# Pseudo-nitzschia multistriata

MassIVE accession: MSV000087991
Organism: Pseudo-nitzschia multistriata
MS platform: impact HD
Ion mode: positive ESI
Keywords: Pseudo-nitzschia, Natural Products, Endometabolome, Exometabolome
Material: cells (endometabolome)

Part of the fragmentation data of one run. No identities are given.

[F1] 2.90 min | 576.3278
86.0520 -> 2.8
104.0658 -> 23.8
105.0686 -> 1.7
124.9626 -> 3.2
184.0452 -> 100.0
185.0470 -> 5.4
258.0892 -> 2.9
319.2097 -> 4.4
337.2252 -> 2.8
393.2531 -> 14.5
394.2576 -> 5.0
473.2198 -> 1.7
517.2513 -> 28.5
518.2573 -> 7.4
519.2545 -> 2.0
558.3199 -> 5.2
559.3197 -> 1.7
574.3198 -> 1.6
576.3284 -> 13.0

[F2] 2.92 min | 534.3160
86.0514 -> 3.9
104.0661 -> 23.2
124.9632 -> 4.8
184.0453 -> 100.0
185.0479 -> 7.7
258.0912 -> 2.4
473.2217 -> 1.0
498.2945 -> 2.6
499.2988 -> 1.1
514.2896 -> 1.6
516.3057 -> 12.6
517.3090 -> 4.1
532.3023 -> 1.4

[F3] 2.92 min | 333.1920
67.0071 -> 2.5
79.0085 -> 4.0
81.0239 -> 7.2
83.0047 -> 2.5
83.0393 -> 4.2
85.0556 -> 2.7
91.0102 -> 3.3
93.0273 -> 4.3
95.0060 -> 3.7
105.0293 -> 6.8
107.0439 -> 10.6
109.0251 -> 2.4
109.0612 -> 100.0
110.0648 -> 7.4
117.0306 -> 5.0
119.0233 -> 2.5
119.0482 -> 4.1
127.0757 -> 5.9
129.0343 -> 3.4
131.0483 -> 2.6
133.0661 -> 2.7
135.0451 -> 50.9
136.0478 -> 3.4
137.0603 -> 5.8
143.0511 -> 5.2
145.0665 -> 6.6
149.0280 -> 2.7
151.0426 -> 2.7
159.0491 -> 3.8
159.0847 -> 5.4
161.0646 -> 6.9
163.0459 -> 23.1
164.0469 -> 2.5
173.1030 -> 3.1
179.0800 -> 3.2
331.2011 -> 3.8

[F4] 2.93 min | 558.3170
86.0515 -> 3.5
104.0658 -> 17.2
105.0675 -> 1.3
124.9624 -> 4.1
184.0451 -> 100.0
185.0479 -> 7.8
186.0496 -> 1.2
258.0896 -> 2.1
497.2171 -> 1.9
522.2964 -> 2.0
540.3070 -> 10.9
541.3131 -> 3.1
556.3081 -> 1.4

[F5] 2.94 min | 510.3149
86.0508 -> 4.5
97.0229 -> 1.1
104.0662 -> 21.6
105.0684 -> 2.2
109.0620 -> 1.2
124.9610 -> 5.5
141.0943 -> 1.2
142.9765 -> 1.9
184.0451 -> 100.0
185.0499 -> 7.0
186.0507 -> 2.0
258.0896 -> 2.6
295.1722 -> 1.2
490.2910 -> 5.5
492.2935 -> 1.0
508.3017 -> 10.8

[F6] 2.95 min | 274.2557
88.0314 -> 14.1
100.0362 -> 4.9
102.0484 -> 5.4
105.0293 -> 6.9
106.0452 -> 15.7
107.0472 -> 8.4
109.0257 -> 9.6
111.0057 -> 4.6
117.0311 -> 11.7
123.0430 -> 8.9
124.9617 -> 6.5
129.0326 -> 6.8
135.0474 -> 5.6
145.0326 -> 4.7
155.0539 -> 4.5
159.0501 -> 11.6
160.0538 -> 7.5
161.0628 -> 12.2
175.0827 -> 6.6
182.0807 -> 5.2
187.1209 -> 4.8
191.0576 -> 4.7
193.0767 -> 4.7
196.1161 -> 4.6
203.0612 -> 5.1
204.0713 -> 6.9
205.0759 -> 8.5
212.2144 -> 4.5
215.1174 -> 6.2
218.0831 -> 12.1
230.2249 -> 5.4
234.1664 -> 4.5
240.1249 -> 4.6
254.2261 -> 29.6
256.2425 -> 32.1
274.2553 -> 100.0

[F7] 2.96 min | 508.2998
70.9992 -> 2.1
86.0502 -> 4.3
95.0417 -> 2.0
104.0659 -> 19.2
105.0698 -> 1.2
109.0582 -> 1.2
123.0798 -> 1.5
124.9617 -> 7.2
125.0577 -> 2.0
135.0816 -> 1.3
137.0585 -> 2.2
141.0169 -> 2.2
146.9477 -> 14.8
149.0630 -> 1.9
149.1003 -> 1.4
159.0868 -> 1.3
165.0624 -> 1.3
184.0457 -> 100.0
185.0488 -> 7.7
186.0517 -> 1.3
216.1583 -> 1.5
218.0239 -> 1.6
233.1677 -> 1.8
258.0948 -> 3.5
305.1976 -> 5.4
307.1457 -> 1.6
379.1653 -> 1.2
418.1786 -> 1.8
431.2143 -> 1.3
441.1206 -> 1.3
451.1767 -> 4.6
490.2864 -> 3.0
505.3318 -> 5.2
506.2756 -> 1.4
506.3303 -> 3.0
508.3023 -> 10.7

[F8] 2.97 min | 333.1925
79.0082 -> 5.5
81.0236 -> 6.6
83.0403 -> 4.6
91.0099 -> 6.6
95.0060 -> 9.1
95.0416 -> 6.3
105.0291 -> 12.9
107.0458 -> 15.4
109.0254 -> 6.6
109.0610 -> 100.0
110.0639 -> 6.5
117.0314 -> 12.8
119.0473 -> 12.3
121.0632 -> 6.0
123.0415 -> 7.4
127.0740 -> 4.6
129.0335 -> 5.5
131.0500 -> 16.0
133.0669 -> 14.3
135.0451 -> 49.2
136.0473 -> 6.3
137.0599 -> 11.6
143.0503 -> 5.1
145.0317 -> 5.7
145.0660 -> 8.0
147.0838 -> 4.6
149.0262 -> 6.7
149.0635 -> 7.3
151.0786 -> 4.5
157.0692 -> 10.3
159.0829 -> 6.0
161.0664 -> 4.4
163.0449 -> 17.6
171.0868 -> 5.2
177.0629 -> 6.0
185.1036 -> 5.0

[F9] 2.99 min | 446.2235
79.0081 -> 9.6
81.0245 -> 4.9
91.0107 -> 20.6
93.0260 -> 7.7
95.0426 -> 4.7
98.9413 -> 3.8
105.0288 -> 17.2
106.0330 -> 2.9
107.0462 -> 5.4
109.0614 -> 5.0
111.0409 -> 4.5
117.0322 -> 3.4
119.0481 -> 8.1
121.0630 -> 5.8
123.0424 -> 3.9
129.0370 -> 3.3
131.0489 -> 7.7
133.0644 -> 22.7
135.0815 -> 3.4
141.0194 -> 3.2
145.0657 -> 11.3
147.0474 -> 5.7
147.0829 -> 11.5
157.0704 -> 4.0
159.0838 -> 3.7
161.1023 -> 3.9
171.0862 -> 8.9
172.9935 -> 4.7
184.0469 -> 4.4
213.1379 -> 8.5
216.0398 -> 6.8
274.1987 -> 17.1
275.2032 -> 3.8
305.1952 -> 100.0
306.1987 -> 21.9
307.2007 -> 3.0

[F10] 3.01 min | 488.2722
86.0518 -> 7.2
104.0660 -> 24.8
105.0285 -> 1.0
105.0693 -> 1.7
124.9623 -> 10.7
184.0452 -> 100.0
185.0491 -> 6.5
258.0891 -> 2.1
305.1958 -> 1.9
470.2603 -> 2.4
488.2729 -> 6.7

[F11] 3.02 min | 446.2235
67.0052 -> 5.3
79.0109 -> 6.1
81.0249 -> 10.0
93.0265 -> 11.1
95.0400 -> 5.3
107.0456 -> 14.2
109.0603 -> 15.5
111.0415 -> 5.1
119.0462 -> 11.9
121.0629 -> 13.0
122.0696 -> 4.7
127.0000 -> 18.9
131.0470 -> 16.3
133.0666 -> 17.1
135.0466 -> 6.2
135.0831 -> 11.4
141.0106 -> 5.8
145.0694 -> 13.4
153.0621 -> 5.3
157.0645 -> 5.6
159.0836 -> 5.3
171.0861 -> 4.9
184.0448 -> 16.7
199.0840 -> 5.3
253.0348 -> 5.1
274.1959 -> 8.4
276.2135 -> 5.2
281.0508 -> 4.8
305.1942 -> 25.9
306.1950 -> 10.4
307.2108 -> 100.0
308.2155 -> 8.9
319.2122 -> 5.3
342.1234 -> 5.1
411.2348 -> 5.1
444.2513 -> 4.9

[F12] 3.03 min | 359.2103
67.0039 -> 3.2
91.0130 -> 3.1
95.0068 -> 3.2
97.0235 -> 2.5
105.0282 -> 12.0
107.0445 -> 4.0
109.0611 -> 100.0
110.0646 -> 7.8
115.0125 -> 2.0
121.0288 -> 4.4
122.0658 -> 1.9
123.0428 -> 2.8
127.0754 -> 3.1
128.0254 -> 9.0
128.0774 -> 2.4
129.0331 -> 2.9
131.0462 -> 3.0
133.0656 -> 21.2
135.0429 -> 2.1
137.0612 -> 5.2
143.0507 -> 13.5
144.0559 -> 3.1
145.0312 -> 3.5
145.0674 -> 2.4
146.0409 -> 7.0
147.0539 -> 2.5
147.0826 -> 2.4
153.0273 -> 2.1
159.0475 -> 5.7
160.0553 -> 2.8
161.0649 -> 29.6
162.0672 -> 5.0
169.0692 -> 2.3
171.0848 -> 2.7
174.0382 -> 5.9
189.0642 -> 8.4

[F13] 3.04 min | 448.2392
67.0056 -> 4.8
79.0069 -> 8.6
81.0247 -> 5.6
83.0392 -> 2.8
91.0114 -> 7.5
93.0266 -> 14.4
95.0416 -> 10.5
101.0183 -> 2.7
105.0281 -> 6.8
106.0308 -> 4.4
107.0457 -> 12.3
109.0605 -> 11.7
120.0485 -> 3.3
121.0627 -> 12.4
123.0434 -> 7.3
131.0473 -> 10.5
133.0643 -> 10.3
135.0472 -> 4.0
135.0813 -> 17.4
136.0844 -> 3.2
137.0623 -> 5.7
145.0687 -> 2.6
147.0850 -> 2.7
149.0976 -> 8.1
159.0855 -> 5.1
163.0820 -> 3.3
171.0850 -> 3.5
173.1026 -> 5.4
184.0440 -> 5.1
215.1541 -> 7.8
216.0427 -> 4.0
276.2147 -> 15.1
277.2181 -> 2.6
307.2114 -> 100.0
308.2146 -> 20.4
309.2148 -> 4.9

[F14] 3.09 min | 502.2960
79.0082 -> 9.1
91.0106 -> 24.0
93.0264 -> 14.0
95.0423 -> 8.3
105.0288 -> 28.8
107.0455 -> 16.1
117.0318 -> 11.8
119.0472 -> 32.5
121.0633 -> 41.2
129.0334 -> 15.4
131.0494 -> 44.9
133.0655 -> 86.7
134.0693 -> 8.6
135.0452 -> 10.9
135.0815 -> 38.5
143.0512 -> 15.6
145.0671 -> 46.8
146.0715 -> 8.8
147.0832 -> 80.9
148.0865 -> 11.3
149.0623 -> 14.8
157.0686 -> 20.0
159.0848 -> 11.3
161.1016 -> 8.8
171.0866 -> 45.7
185.1042 -> 19.1
187.1201 -> 14.0
189.0997 -> 10.4
189.1353 -> 12.4
203.1173 -> 8.7
203.1535 -> 14.1
213.1393 -> 100.0
214.1434 -> 17.0
231.1517 -> 66.6
232.1543 -> 14.3
249.1635 -> 12.0

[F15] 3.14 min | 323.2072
79.0079 -> 35.0
81.0238 -> 24.8
91.0106 -> 69.5
93.0264 -> 67.0
95.0435 -> 36.3
105.0286 -> 54.4
107.0469 -> 29.5
109.0612 -> 17.3
117.0309 -> 25.2
119.0474 -> 64.0
121.0634 -> 54.4
122.0673 -> 10.9
129.0319 -> 20.1
130.0405 -> 14.6
131.0493 -> 42.6
133.0646 -> 100.0
135.0815 -> 48.8
143.0517 -> 15.5
145.0676 -> 71.4
147.0833 -> 49.2
149.0605 -> 18.2
157.0714 -> 30.0
159.0846 -> 29.2
161.0674 -> 10.4
171.0878 -> 40.7
173.1011 -> 14.6
175.0820 -> 14.9
175.1184 -> 15.5
185.1039 -> 16.0
187.1185 -> 18.7
189.1009 -> 10.4
191.1514 -> 10.9
203.1537 -> 21.3
213.1396 -> 45.8
231.1500 -> 32.7
275.2180 -> 15.3

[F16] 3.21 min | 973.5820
95.0436 -> 5.1
104.0672 -> 5.9
121.0627 -> 9.4
123.0775 -> 5.0
135.0813 -> 24.9
147.0826 -> 6.4
149.0990 -> 20.9
159.0865 -> 6.8
173.1032 -> 4.8
184.0454 -> 100.0
185.0475 -> 8.1
205.1699 -> 9.9
215.1552 -> 61.2
216.1585 -> 11.5
233.1679 -> 85.3
234.1700 -> 17.6
307.2121 -> 14.4
325.2238 -> 37.2
326.2288 -> 7.2
335.2455 -> 27.5
336.2488 -> 7.5
359.2454 -> 34.7
360.2495 -> 8.5
458.2604 -> 5.4
469.2732 -> 5.4
476.2726 -> 23.3
482.2578 -> 9.3
494.3201 -> 27.2
495.3232 -> 14.6
500.2726 -> 31.2
501.2735 -> 11.9
509.2691 -> 7.1
518.3204 -> 65.9
519.3242 -> 31.2
520.3257 -> 6.0
542.3250 -> 7.3

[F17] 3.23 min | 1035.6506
86.0518 -> 1.0
104.0660 -> 14.7
184.0453 -> 100.0
185.0491 -> 6.5
258.0915 -> 1.2
476.3071 -> 1.8
494.3202 -> 39.8
495.3229 -> 10.6
496.3258 -> 1.9
500.3090 -> 2.3
518.3206 -> 42.1
519.3243 -> 12.6
520.3252 -> 2.4
524.3118 -> 2.9
542.3218 -> 59.2
543.3248 -> 16.2
544.3279 -> 2.9
1035.6506 -> 11.2

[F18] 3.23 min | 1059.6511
104.0659 -> 27.0
105.0693 -> 1.5
184.0453 -> 61.4
185.0489 -> 3.8
258.0906 -> 1.7
500.3089 -> 5.5
501.3141 -> 1.8
516.3019 -> 1.3
518.3209 -> 100.0
519.3236 -> 29.2
520.3273 -> 5.9
524.3118 -> 5.1
525.3137 -> 1.7
532.3384 -> 1.1
542.3217 -> 96.2
543.3247 -> 30.3
544.3280 -> 6.4
564.3070 -> 2.0
621.4255 -> 1.0
1059.6544 -> 11.9

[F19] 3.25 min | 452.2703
69.0207 -> 2.1
81.0239 -> 5.3
83.0395 -> 2.5
95.0434 -> 1.9
97.0233 -> 1.1
97.0599 -> 1.6
98.9404 -> 1.7
107.0444 -> 1.2
109.0608 -> 1.2
111.0387 -> 1.0
121.0626 -> 2.8
123.0796 -> 1.5
135.0818 -> 5.2
154.9779 -> 4.0
172.9925 -> 2.9
219.1865 -> 2.2
237.1999 -> 5.4
238.2037 -> 1.6
280.2458 -> 21.5
281.2487 -> 3.9
311.2425 -> 100.0
312.2464 -> 25.9
313.2504 -> 1.8

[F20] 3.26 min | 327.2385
67.0045 -> 5.1
79.0081 -> 9.1
81.0240 -> 24.9
83.0399 -> 4.2
91.0099 -> 8.2
93.0262 -> 14.6
95.0424 -> 28.1
97.0233 -> 3.6
97.0586 -> 3.8
105.0286 -> 6.3
107.0444 -> 11.2
109.0251 -> 5.5
109.0612 -> 19.8
111.0039 -> 8.7
119.0466 -> 9.7
121.0625 -> 10.1
123.0792 -> 11.0
131.0498 -> 4.2
133.0655 -> 15.8
135.0807 -> 19.9
137.0247 -> 100.0
137.0601 -> 4.2
137.0981 -> 5.3
138.0276 -> 6.1
147.0824 -> 21.3
149.0629 -> 5.6
149.0998 -> 9.2
151.1159 -> 4.9
159.0856 -> 4.3
161.0656 -> 7.0
161.0997 -> 14.6
175.1191 -> 8.4
217.1719 -> 22.7
235.1852 -> 15.1
249.1640 -> 6.5
277.1618 -> 8.6

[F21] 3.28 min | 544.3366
86.0515 -> 3.5
104.0658 -> 13.6
124.9627 -> 5.8
184.0452 -> 100.0
185.0486 -> 6.3
258.0904 -> 1.8
361.2621 -> 1.1
526.3253 -> 3.0
544.3372 -> 11.3

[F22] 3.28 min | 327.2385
67.0045 -> 27.4
79.0074 -> 20.9
81.0240 -> 73.1
83.0394 -> 11.2
91.0111 -> 26.3
93.0267 -> 34.2
95.0425 -> 100.0
96.0464 -> 12.2
97.0238 -> 8.1
97.0585 -> 9.5
99.0394 -> 6.6
105.0291 -> 27.3
107.0453 -> 33.2
109.0610 -> 90.3
111.0410 -> 7.5
119.0475 -> 30.6
121.0634 -> 46.3
123.0794 -> 28.7
133.0652 -> 57.0
134.0698 -> 9.5
135.0816 -> 49.3
137.0247 -> 50.1
137.0612 -> 11.1
137.0979 -> 19.8
139.0770 -> 7.3
147.0833 -> 47.9
149.0995 -> 27.6
151.0798 -> 10.4
151.1143 -> 17.5
161.1014 -> 47.4
175.1183 -> 25.0
217.1708 -> 66.8
218.1741 -> 13.0
235.1835 -> 49.8
236.1873 -> 10.9
309.2278 -> 10.6

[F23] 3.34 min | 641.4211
107.0452 -> 13.8
119.0471 -> 17.5
121.0631 -> 23.6
133.0656 -> 20.5
143.0519 -> 22.5
145.0670 -> 27.9
149.0629 -> 20.5
151.0421 -> 22.3
157.0687 -> 36.8
159.0851 -> 27.7
161.0647 -> 14.2
165.0607 -> 47.7
169.0713 -> 17.6
171.0868 -> 28.1
173.1032 -> 17.6
183.0882 -> 23.0
185.1039 -> 14.4
189.0996 -> 14.3
195.0898 -> 16.0
197.1063 -> 27.4
199.1217 -> 15.0
203.1174 -> 39.5
207.1122 -> 17.7
209.1073 -> 21.0
211.1238 -> 13.0
215.1189 -> 30.7
221.1293 -> 64.2
223.1247 -> 19.4
225.1398 -> 14.3
235.1257 -> 14.9
237.1362 -> 12.8
251.1583 -> 20.4
263.1606 -> 17.5
549.3559 -> 90.7
550.3596 -> 38.2
641.4219 -> 100.0

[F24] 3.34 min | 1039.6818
104.0654 -> 15.5
105.0723 -> 1.1
184.0457 -> 36.7
185.0485 -> 1.7
311.2423 -> 1.0
337.2630 -> 2.2
359.2451 -> 1.0
363.2755 -> 1.6
407.2003 -> 1.0
483.2655 -> 1.3
487.2816 -> 1.2
494.3190 -> 1.3
495.3216 -> 1.2
496.2971 -> 1.2
502.3287 -> 6.1
503.3295 -> 2.0
508.3435 -> 2.0
518.3124 -> 2.4
520.3356 -> 100.0
521.3403 -> 31.0
522.3447 -> 5.7
526.2952 -> 1.9
528.3040 -> 1.5
542.3141 -> 1.8
544.3415 -> 3.7
545.3425 -> 1.7
558.3229 -> 1.1
561.2972 -> 3.7
563.1580 -> 1.5
566.3220 -> 1.4
568.3328 -> 3.3
581.1660 -> 1.1
582.1702 -> 1.2
598.1695 -> 4.4
685.1818 -> 3.1
1039.6810 -> 6.4

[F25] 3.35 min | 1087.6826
104.0659 -> 33.7
184.0453 -> 100.0
185.0477 -> 17.4
198.0656 -> 4.0
309.2277 -> 4.7
357.1109 -> 3.6
429.2473 -> 4.0
483.2431 -> 8.2
502.3336 -> 5.8
503.3477 -> 3.6
508.3380 -> 7.2
518.3138 -> 3.5
520.3352 -> 88.8
521.3428 -> 21.7
522.3461 -> 6.8
523.3665 -> 4.2
542.3224 -> 9.3
544.3356 -> 16.1
545.3388 -> 4.2
546.3516 -> 19.6
547.3573 -> 9.1
550.2975 -> 3.7
562.3185 -> 4.5
563.1561 -> 5.6
568.3395 -> 40.2
569.3396 -> 14.2
570.3569 -> 31.5
571.3561 -> 11.8
593.1348 -> 4.4
598.1672 -> 10.5
599.1672 -> 6.7
603.1450 -> 5.4
626.1632 -> 5.5
685.1862 -> 5.8
686.1856 -> 8.9
687.1833 -> 4.7

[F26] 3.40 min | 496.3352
86.0519 -> 5.2
104.0661 -> 22.9
105.0694 -> 1.4
124.9627 -> 7.8
184.0452 -> 100.0
185.0484 -> 6.0
258.0900 -> 2.2
313.2583 -> 4.5
314.2605 -> 1.1
478.3232 -> 3.9
479.3285 -> 1.3
496.3351 -> 10.6

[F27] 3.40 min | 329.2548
67.0048 -> 9.5
69.0212 -> 12.9
79.0085 -> 18.9
81.0236 -> 36.1
83.0399 -> 41.1
91.0103 -> 7.0
93.0262 -> 36.2
94.0306 -> 5.1
95.0427 -> 54.8
96.0451 -> 7.4
97.0224 -> 16.0
97.0589 -> 33.4
98.9422 -> 16.3
107.0452 -> 40.6
109.0612 -> 28.8
111.0416 -> 13.8
111.0759 -> 8.0
121.0631 -> 100.0
122.0676 -> 8.6
123.0789 -> 26.4
125.0589 -> 6.6
135.0815 -> 96.7
136.0846 -> 10.6
137.0972 -> 24.4
139.0772 -> 7.7
149.0996 -> 43.1
150.1018 -> 5.5
151.1150 -> 5.2
153.0935 -> 5.1
163.1167 -> 14.8
177.1345 -> 7.9
219.1868 -> 56.8
220.1902 -> 9.7
237.1991 -> 48.1
238.2031 -> 6.5
311.2430 -> 22.6

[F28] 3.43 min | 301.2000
79.0088 -> 14.1
81.0245 -> 18.0
91.0101 -> 58.1
93.0264 -> 20.3
95.0426 -> 16.9
105.0042 -> 11.1
105.0290 -> 30.5
107.0456 -> 14.5
109.0268 -> 10.2
109.0608 -> 13.1
117.0315 -> 79.2
119.0469 -> 26.9
121.0633 -> 28.8
129.0318 -> 20.9
131.0490 -> 100.0
132.0547 -> 15.1
133.0652 -> 38.0
135.0800 -> 9.7
142.0447 -> 11.6
143.0505 -> 44.6
145.0680 -> 65.2
146.0720 -> 11.3
147.0810 -> 17.2
155.0558 -> 15.5
157.0695 -> 29.4
159.0853 -> 27.1
169.0699 -> 17.2
171.0853 -> 34.8
173.0674 -> 9.6
173.1025 -> 47.8
175.1210 -> 9.4
183.0869 -> 11.6
185.1038 -> 21.3
187.1199 -> 10.6
201.1009 -> 13.7
301.2018 -> 34.8

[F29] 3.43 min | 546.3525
86.0518 -> 3.6
104.0661 -> 17.8
105.0703 -> 1.6
124.9627 -> 6.5
146.9472 -> 1.2
184.0453 -> 100.0
185.0480 -> 5.9
258.0921 -> 1.9
363.2772 -> 1.1
485.2588 -> 3.3
528.3439 -> 2.5
529.3473 -> 1.2
544.3366 -> 1.5
546.3526 -> 11.0

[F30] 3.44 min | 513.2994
81.0254 -> 6.1
86.0518 -> 6.2
97.0585 -> 6.9
104.0690 -> 8.1
133.0649 -> 7.8
135.0468 -> 6.7
141.0112 -> 6.3
147.0857 -> 6.8
153.0226 -> 6.9
161.0979 -> 5.5
175.1199 -> 8.8
184.0442 -> 48.3
185.0494 -> 6.0
207.1077 -> 7.1
237.0965 -> 5.4
245.1989 -> 6.1
251.1077 -> 6.8
263.2147 -> 13.0
293.1196 -> 5.8
321.1192 -> 5.3
337.2581 -> 8.5
353.1579 -> 5.9
405.7875 -> 5.3
439.2414 -> 6.7
457.2277 -> 9.0
511.2442 -> 5.7
511.2878 -> 10.1
513.2966 -> 100.0

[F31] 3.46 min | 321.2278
69.0207 -> 2.4
81.0241 -> 7.8
91.0104 -> 3.3
93.0265 -> 6.8
95.0425 -> 10.3
105.0294 -> 7.1
107.0448 -> 11.2
109.0235 -> 8.8
109.0615 -> 13.5
119.0467 -> 12.5
121.0637 -> 14.0
122.0346 -> 3.8
123.0425 -> 9.7
123.0793 -> 4.8
131.0481 -> 2.4
133.0649 -> 18.0
135.0447 -> 35.0
135.0817 -> 8.6
136.0507 -> 7.1
136.0846 -> 2.3
137.0609 -> 10.1
145.0683 -> 6.8
147.0843 -> 7.2
149.0631 -> 13.3
149.1011 -> 4.5
150.0700 -> 6.3
151.0784 -> 100.0
152.0843 -> 6.0
159.0853 -> 3.3
163.0814 -> 2.6
167.1155 -> 2.5
175.1194 -> 3.4
261.2022 -> 10.0
275.2185 -> 5.5
303.2165 -> 12.3
321.2277 -> 94.9

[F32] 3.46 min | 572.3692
86.0515 -> 4.3
95.0430 -> 1.6
104.0661 -> 21.9
105.0691 -> 1.6
124.9631 -> 5.7
135.0823 -> 1.6
184.0449 -> 100.0
185.0480 -> 6.1
217.1716 -> 1.1
258.0892 -> 2.4
311.2431 -> 14.9
312.2463 -> 3.0
349.2249 -> 1.0
389.2914 -> 1.2
554.3579 -> 4.8
555.3654 -> 1.2
572.3712 -> 15.0

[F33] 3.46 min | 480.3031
81.0218 -> 3.4
83.0401 -> 6.6
91.0123 -> 2.0
95.0036 -> 2.3
95.0425 -> 13.7
97.0217 -> 1.7
97.0598 -> 2.9
105.0280 -> 3.2
107.0441 -> 2.5
109.0258 -> 1.6
109.0606 -> 9.6
111.0441 -> 3.2
119.0495 -> 4.7
121.0635 -> 3.3
123.0421 -> 2.8
123.0795 -> 7.5
133.0653 -> 4.2
135.0817 -> 4.8
137.0236 -> 2.1
137.0943 -> 1.8
147.0835 -> 3.7
151.1159 -> 2.4
167.0532 -> 1.8
172.9913 -> 2.6
175.1187 -> 2.8
184.0467 -> 2.7
195.0760 -> 1.6
212.1317 -> 1.7
217.1686 -> 5.0
225.0206 -> 3.0
235.1833 -> 4.3
309.2269 -> 100.0
310.2296 -> 23.3
311.2390 -> 2.3
339.2790 -> 5.5
464.2896 -> 1.6

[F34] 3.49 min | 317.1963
79.0072 -> 37.6
86.9997 -> 48.0
91.0101 -> 85.8
93.0263 -> 41.2
95.0428 -> 49.6
97.0221 -> 100.0
105.0283 -> 67.8
107.0089 -> 37.5
107.0471 -> 14.3
113.0207 -> 24.2
115.0137 -> 16.6
117.0316 -> 87.9
119.0476 -> 60.0
121.0269 -> 16.9
123.0429 -> 98.0
125.0229 -> 18.1
128.0262 -> 21.6
129.0335 -> 56.2
131.0488 -> 65.9
133.0648 -> 30.6
141.0352 -> 20.5
142.0408 -> 19.9
143.0510 -> 51.2
145.0668 -> 61.3
149.0635 -> 52.7
151.0424 -> 24.6
155.0537 -> 26.2
157.0683 -> 21.7
159.0508 -> 14.2
159.0858 -> 24.5
161.0652 -> 20.8
161.1003 -> 22.2
169.0715 -> 33.9
171.0848 -> 23.0
183.0886 -> 18.2
187.1206 -> 30.6

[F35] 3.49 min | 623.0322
331.9397 -> 9.4
333.9359 -> 4.5
351.9480 -> 9.7
353.9427 -> 6.8
393.9601 -> 17.8
395.9579 -> 4.9
413.9687 -> 11.9
415.9644 -> 13.7
455.9793 -> 18.5
457.9772 -> 6.3
475.9886 -> 18.4
477.9850 -> 31.2
478.9802 -> 4.5
540.0034 -> 92.7
541.0036 -> 10.0
558.0158 -> 33.3
559.0190 -> 5.3
575.2293 -> 5.1
593.2408 -> 4.0
607.2586 -> 5.6
623.0325 -> 100.0

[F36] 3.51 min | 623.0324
184.0455 -> 6.4
289.9262 -> 6.0
290.9071 -> 3.9
331.9400 -> 10.0
333.9349 -> 3.6
351.9484 -> 7.7
373.9511 -> 4.0
393.9627 -> 20.9
413.9706 -> 12.5
415.9643 -> 11.8
455.9796 -> 19.4
457.9738 -> 5.4
475.9874 -> 18.4
477.9842 -> 33.7
540.0033 -> 90.0
541.0042 -> 10.7
558.0156 -> 30.0
559.0178 -> 4.0
623.0322 -> 100.0

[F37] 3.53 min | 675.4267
109.0609 -> 31.5
119.0472 -> 5.4
135.0444 -> 7.2
145.0668 -> 5.5
147.0473 -> 8.0
149.0635 -> 38.6
159.0846 -> 5.3
161.0649 -> 7.3
184.0456 -> 27.5
197.1056 -> 7.8
225.1033 -> 6.3
253.1132 -> 10.2
404.1881 -> 26.0
405.1911 -> 9.3
432.1823 -> 11.1
460.1777 -> 5.7
492.2091 -> 25.1
493.2111 -> 9.2
521.2145 -> 5.5
537.2430 -> 6.7
539.2260 -> 7.7
549.2103 -> 22.7
550.2156 -> 7.0
553.2432 -> 9.9
554.2499 -> 11.1
563.2253 -> 8.5
581.2386 -> 37.5
582.2433 -> 15.7
591.2498 -> 5.9
613.2664 -> 43.1
614.2697 -> 18.8
623.2492 -> 9.3
641.2612 -> 100.0
642.2656 -> 41.2
643.2668 -> 10.3
673.2896 -> 19.3

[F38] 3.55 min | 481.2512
67.0060 -> 2.2
69.0207 -> 1.9
79.0079 -> 1.6
81.0231 -> 7.4
83.0396 -> 2.4
93.0267 -> 2.7
95.0426 -> 8.3
97.0224 -> 1.6
97.0615 -> 1.4
98.9418 -> 12.9
105.0283 -> 1.7
107.0456 -> 2.4
109.0614 -> 10.3
116.9541 -> 1.4
119.0467 -> 1.5
121.0632 -> 4.1
123.0433 -> 1.4
123.0797 -> 5.6
133.0638 -> 3.1
135.0809 -> 5.5
137.0619 -> 2.0
137.0975 -> 2.7
147.0836 -> 4.1
149.0988 -> 3.3
154.9787 -> 18.1
161.1021 -> 3.8
172.9913 -> 10.7
175.1152 -> 1.7
193.0022 -> 1.9
217.1720 -> 3.1
235.1849 -> 7.5
247.0378 -> 2.4
291.2159 -> 2.0
309.2270 -> 100.0
310.2303 -> 23.3
311.2327 -> 3.2

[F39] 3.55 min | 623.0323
184.0457 -> 3.4
289.9235 -> 4.6
290.9082 -> 3.5
329.9407 -> 4.0
331.9391 -> 7.3
351.9462 -> 5.8
393.9601 -> 17.7
413.9675 -> 11.4
415.9627 -> 8.6
455.9805 -> 15.5
457.9733 -> 3.7
475.9887 -> 17.5
477.9831 -> 26.4
478.9806 -> 3.8
540.0035 -> 75.2
541.0065 -> 9.6
543.1990 -> 5.9
544.2026 -> 15.8
545.2121 -> 4.9
558.0134 -> 24.7
561.2086 -> 3.7
575.2234 -> 3.9
576.2300 -> 18.4
577.2319 -> 5.9
602.2101 -> 5.1
620.2194 -> 7.4
621.2299 -> 4.6
623.0313 -> 100.0

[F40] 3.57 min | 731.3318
184.0456 -> 55.3
185.0479 -> 4.3
295.1275 -> 10.3
494.2275 -> 4.4
515.2048 -> 7.5
516.2104 -> 13.1
517.2173 -> 5.7
533.2187 -> 5.8
547.2297 -> 7.8
548.2379 -> 17.8
549.2415 -> 8.2
565.2396 -> 11.3
566.2490 -> 4.3
575.2294 -> 15.7
576.2330 -> 9.1
579.2591 -> 22.2
580.2663 -> 65.7
581.2701 -> 25.5
582.2747 -> 4.3
593.2408 -> 4.4
603.2247 -> 15.1
604.2306 -> 8.8
607.2548 -> 13.7
608.2592 -> 7.2
609.2549 -> 4.1
611.2869 -> 6.5
635.2506 -> 100.0
636.2538 -> 51.7
637.2582 -> 14.3
639.2781 -> 5.8
667.2789 -> 53.7
668.2816 -> 23.7
669.2839 -> 6.6
699.3027 -> 19.4
700.3101 -> 7.0
731.3315 -> 27.8
